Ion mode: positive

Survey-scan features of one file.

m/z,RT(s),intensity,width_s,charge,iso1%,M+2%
468.384,1056,1.5e1,7,-,-,-
529.421,1056,7.1e0,7,-,-,-
124.088,1057,1.1e1,4,-,-,-
612.185,1057,6.1e0,5,-,-,-
542.430,1057,4.1e0,13,-,-,-
111.094,1058,1.4e1,12,-,-,-
338.343,1058,1.1e1,9,-,-,-
783.231,1059,6.7e0,7,-,-,-
273.170,1060,2.8e1,8,-,-,-
313.237,1060,2.4e1,11,-,-,-
533.374,1061,1.9e1,6,-,-,-
173.081,1061,1.4e1,10,-,-,-
531.394,1061,1.4e1,3,-,-,-
489.341,1062,2.7e1,7,-,-,-
473.353,1062,1.1e1,7,-,-,-
413.261,1062,5.1e0,8,-,-,-
586.457,1062,4.1e0,8,-,-,-
208.974,1063,1.1e1,5,-,-,-
619.440,1063,7.1e0,7,-,-,-
561.388,1063,4.1e0,10,-,-,-
156.144,1063,3.0e0,10,-,-,-
542.414,1064,1.5e1,5,-,-,-
496.424,1064,7.1e0,6,-,-,-
135.004,1065,6.2e0,6,-,-,-
366.324,1066,2.1e1,5,-,-,-
106.953,1066,1.4e1,6,-,-,-
149.989,1071,2.8e1,5,-,-,-
250.872,1075,2.7e1,6,-,-,-
151.978,1075,1.9e1,6,-,-,-
136.463,1075,1.7e1,9,-,-,-
493.716,1075,1.6e1,9,-,-,-
506.708,1076,2.0e1,10,-,-,-
131.977,1076,2.0e1,13,-,-,-
371.780,1076,1.5e1,6,-,-,-
204.976,1077,2.6e1,6,-,-,-
185.926,1077,1.9e1,11,-,-,-
184.929,1077,1.7e1,8,-,-,-
102.013,1077,1.3e1,9,-,-,-
700.561,1077,1.0e1,6,-,-,-
412.779,1078,2.8e1,6,-,-,-
